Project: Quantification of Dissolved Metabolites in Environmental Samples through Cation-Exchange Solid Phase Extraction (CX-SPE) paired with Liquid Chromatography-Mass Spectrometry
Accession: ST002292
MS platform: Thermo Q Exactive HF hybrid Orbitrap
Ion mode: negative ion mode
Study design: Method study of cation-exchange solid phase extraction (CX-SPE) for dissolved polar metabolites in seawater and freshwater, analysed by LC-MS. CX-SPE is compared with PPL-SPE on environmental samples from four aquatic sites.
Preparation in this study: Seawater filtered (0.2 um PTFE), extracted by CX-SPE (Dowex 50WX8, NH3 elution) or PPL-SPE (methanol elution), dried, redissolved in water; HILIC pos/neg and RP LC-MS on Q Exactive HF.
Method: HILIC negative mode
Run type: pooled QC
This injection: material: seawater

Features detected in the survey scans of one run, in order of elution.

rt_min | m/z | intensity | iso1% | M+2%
21.13 | 158.046 | 1.2e5 | - | -
21.13 | 132.019 | 1.1e5 | - | -
21.13 | 79.029 | 1.0e5 | - | -
21.13 | 174.078 | 1.0e5 | - | -
21.13 | 176.057 | 9.7e4 | - | -
21.13 | 117.045 | 9.6e4 | - | -
21.13 | 143.035 | 9.2e4 | - | -
21.13 | 94.040 | 7.9e4 | - | -
21.13 | 211.074 | 7.5e4 | - | -
21.13 | 153.066 | 7.4e4 | - | -
21.13 | 155.035 | 7.4e4 | - | -
21.13 | 147.056 | 6.9e4 | - | -
21.13 | 174.041 | 5.4e4 | - | -
21.13 | 215.057 | 4.6e4 | - | -
21.13 | 195.088 | 4.3e4 | - | -
21.13 | 128.046 | 4.1e4 | - | -
21.15 | 94.004 | 1.6e5 | - | -
21.15 | 151.062 | 1.3e5 | - | -
21.15 | 104.024 | 1.2e5 | - | -
21.15 | 137.046 | 1.2e5 | - | -
21.15 | 229.084 | 8.7e4 | - | -
21.15 | 136.014 | 5.8e4 | - | -
21.15 | 139.014 | 5.2e4 | - | -
21.15 | 146.046 | 5.2e4 | - | -
21.16 | 101.035 | 9.8e4 | - | -
21.16 | 230.105 | 9.1e4 | - | -
21.16 | 239.105 | 7.0e4 | - | -
21.16 | 165.041 | 7.0e4 | - | -
21.16 | 218.105 | 5.8e4 | - | -
21.16 | 227.105 | 4.1e4 | - | -
21.16 | 84.990 | 4.0e4 | - | -
21.16 | 242.176 | 3.6e4 | - | -
21.16 | 216.053 | 3.6e4 | - | -
21.18 | 294.904 | 1.8e5 | - | -
21.18 | 84.008 | 1.1e5 | - | -
21.18 | 112.051 | 6.2e4 | - | -
21.18 | 259.095 | 4.6e4 | - | -
21.18 | 227.068 | 4.3e4 | - | -
21.18 | 163.070 | 4.2e4 | - | -
21.20 | 133.059 | 1.3e5 | - | -
21.20 | 100.003 | 8.9e4 | - | -
21.20 | 123.030 | 7.5e4 | - | -
21.20 | 148.062 | 6.8e4 | - | -
21.20 | 181.073 | 6.5e4 | - | -
21.20 | 135.038 | 5.8e4 | - | -
21.20 | 190.081 | 4.9e4 | - | -
21.20 | 223.073 | 4.8e4 | - | -
21.20 | 106.016 | 3.9e4 | - | -
21.20 | 84.021 | 3.8e4 | - | -
21.21 | 61.996 | 2.7e5 | - | -
21.23 | 61.017 | 1.7e5 | - | -
21.23 | 192.089 | 5.2e4 | - | -
21.24 | 117.020 | 1.3e5 | - | -
21.24 | 126.066 | 4.0e4 | - | -
21.26 | 61.003 | 8.1e4 | - | -
21.26 | 286.923 | 4.6e4 | - | -
21.26 | 143.070 | 4.1e4 | - | -
21.28 | 96.987 | 5.3e4 | - | -
21.29 | 69.016 | 4.1e4 | - | -
21.31 | 61.017 | 2.4e5 | - | -
21.31 | 208.934 | 5.9e4 | - | -
21.31 | 212.236 | 4.1e4 | - | -
21.31 | 187.073 | 3.9e4 | - | -
21.33 | 67.029 | 2.0e5 | - | -
21.33 | 180.958 | 1.2e5 | - | -
21.33 | 101.060 | 1.2e5 | - | -
21.33 | 190.062 | 8.0e4 | - | -
21.33 | 155.045 | 7.9e4 | - | -
21.33 | 141.066 | 6.9e4 | - | -
21.33 | 230.068 | 6.1e4 | - | -
21.33 | 139.062 | 5.7e4 | - | -
21.33 | 112.003 | 5.4e4 | - | -
21.33 | 76.990 | 5.3e4 | - | -
21.33 | 221.068 | 5.1e4 | - | -
21.33 | 93.019 | 4.1e4 | - | -
21.34 | 120.971 | 1.7e5 | - | -
21.34 | 116.034 | 7.3e4 | - | -
21.34 | 231.089 | 5.6e4 | - | -
21.34 | 102.055 | 5.6e4 | - | -
21.34 | 227.000 | 5.1e4 | - | -
21.34 | 251.105 | 4.7e4 | - | -
21.34 | 209.068 | 4.2e4 | - | -
21.34 | 83.032 | 4.0e4 | - | -
21.36 | 241.085 | 8.1e4 | - | -
21.36 | 124.039 | 4.9e4 | - | -
21.37 | 119.048 | 4.6e4 | - | -
21.39 | 118.941 | 2.1e5 | - | -
21.39 | 128.034 | 8.2e4 | - | -
21.39 | 229.073 | 4.7e4 | - | -
21.39 | 204.053 | 3.9e4 | - | -
21.39 | 113.023 | 3.7e4 | - | -
21.39 | 188.046 | 3.7e4 | - | -
21.41 | 161.046 | 2.6e5 | - | -
21.41 | 94.029 | 2.1e5 | - | -
21.41 | 139.050 | 1.9e5 | - | -
21.41 | 135.055 | 1.9e5 | - | -
21.41 | 123.019 | 1.8e5 | - | -
21.41 | 98.035 | 1.6e5 | - | -
21.41 | 134.071 | 1.6e5 | - | -
21.41 | 185.083 | 1.4e5 | - | -
21.41 | 176.046 | 1.2e5 | - | -
21.41 | 147.030 | 1.1e5 | - | -
21.41 | 84.027 | 1.1e5 | - | -
21.41 | 149.035 | 9.8e4 | - | -
21.41 | 177.041 | 8.5e4 | - | -
21.41 | 115.050 | 7.9e4 | - | -
21.41 | 96.044 | 5.8e4 | - | -
21.41 | 107.060 | 4.9e4 | - | -
21.41 | 154.025 | 4.8e4 | - | -
21.41 | 188.065 | 4.5e4 | - | -
21.41 | 195.052 | 4.4e4 | - | -
21.41 | 238.109 | 3.7e4 | - | -
21.42 | 137.054 | 8.0e4 | - | -
21.42 | 242.105 | 7.2e4 | - | -
21.42 | 119.035 | 5.8e4 | - | -
21.42 | 155.946 | 4.5e4 | - | -
21.44 | 61.996 | 2.7e5 | - | -
21.46 | 151.070 | 5.7e4 | - | -
21.46 | 227.202 | 5.3e4 | - | -
21.46 | 64.006 | 4.3e4 | - | -
21.46 | 96.027 | 4.2e4 | - | -
21.46 | 207.052 | 4.2e4 | - | -
21.46 | 125.054 | 3.8e4 | - | -
21.46 | 231.100 | 3.7e4 | - | -
21.47 | 61.002 | 6.2e4 | - | -
21.47 | 134.985 | 3.8e4 | - | -
21.49 | 87.008 | 1.3e5 | - | -
21.49 | 115.039 | 1.1e5 | - | -
21.49 | 87.019 | 9.6e4 | - | -
21.49 | 92.013 | 5.0e4 | - | -
21.49 | 165.066 | 4.9e4 | - | -
21.49 | 227.068 | 4.7e4 | - | -
21.49 | 109.941 | 4.4e4 | - | -
21.49 | 110.037 | 4.0e4 | - | -
21.49 | 235.084 | 3.8e4 | - | -
21.50 | 177.078 | 2.8e5 | - | -
21.50 | 144.056 | 2.8e5 | - | -
21.50 | 202.073 | 2.7e5 | - | -
21.50 | 172.062 | 2.6e5 | - | -
21.50 | 152.046 | 2.5e5 | - | -
21.50 | 133.040 | 2.5e5 | - | -
21.50 | 173.046 | 2.4e5 | - | -
21.50 | 166.061 | 2.4e5 | - | -
21.50 | 89.013 | 2.2e5 | - | -
21.50 | 140.046 | 2.1e5 | - | -
21.50 | 146.072 | 2.1e5 | - | -
21.50 | 150.030 | 1.9e5 | - | -
21.50 | 85.040 | 1.9e5 | - | -
21.50 | 110.043 | 1.9e5 | - | -
21.50 | 120.019 | 1.9e5 | - | -
21.50 | 201.078 | 1.8e5 | - | -
21.50 | 178.062 | 1.7e5 | - | -
21.50 | 127.050 | 1.7e5 | - | -
21.50 | 174.067 | 1.6e5 | - | -
21.50 | 108.056 | 1.6e5 | - | -
21.50 | 193.073 | 1.6e5 | - | -
21.50 | 191.057 | 1.5e5 | - | -
21.50 | 228.089 | 1.4e5 | - | -
21.50 | 205.073 | 1.3e5 | - | -
21.50 | 164.082 | 1.3e5 | - | -
21.50 | 156.056 | 1.3e5 | - | -
21.50 | 141.000 | 1.3e5 | - | -
21.50 | 188.057 | 1.3e5 | - | -
21.50 | 119.060 | 1.2e5 | - | -
21.50 | 110.024 | 1.2e5 | - | -
21.50 | 159.030 | 1.1e5 | - | -
21.50 | 142.040 | 1.1e5 | - | -
21.50 | 172.051 | 1.1e5 | - | -
21.50 | 203.057 | 9.9e4 | - | -
21.50 | 92.032 | 9.9e4 | - | -
21.50 | 141.030 | 9.5e4 | - | -
21.50 | 126.030 | 9.4e4 | - | -
21.50 | 199.062 | 9.3e4 | - | -
21.50 | 169.051 | 9.2e4 | - | -
21.50 | 115.029 | 9.2e4 | - | -
21.50 | 226.074 | 8.8e4 | - | -
21.50 | 182.057 | 8.7e4 | - | -
21.50 | 180.077 | 8.6e4 | - | -
21.50 | 207.088 | 8.0e4 | - | -
21.50 | 168.077 | 7.8e4 | - | -
21.50 | 153.030 | 7.8e4 | - | -
21.50 | 168.041 | 7.5e4 | - | -
21.50 | 156.041 | 7.2e4 | - | -
21.50 | 220.084 | 6.8e4 | - | -
21.50 | 164.057 | 6.4e4 | - | -
21.50 | 93.045 | 6.3e4 | - | -
21.50 | 244.084 | 6.1e4 | - | -
21.50 | 206.068 | 6.1e4 | - | -
21.50 | 144.019 | 5.4e4 | - | -
21.50 | 125.071 | 5.3e4 | - | -
21.50 | 269.116 | 5.1e4 | - | -
21.50 | 112.014 | 4.8e4 | - | -
21.50 | 181.051 | 4.6e4 | - | -
21.50 | 131.061 | 4.6e4 | - | -
21.50 | 197.083 | 4.6e4 | - | -
21.50 | 108.027 | 4.2e4 | - | -
21.50 | 171.031 | 3.8e4 | - | -
21.50 | 143.045 | 3.8e4 | - | -
21.50 | 256.084 | 3.8e4 | - | -
21.50 | 82.048 | 3.7e4 | - | -
21.50 | 285.111 | 3.6e4 | - | -
21.52 | 72.992 | 1.1e5 | - | -
21.54 | 124.014 | 8.4e4 | - | -
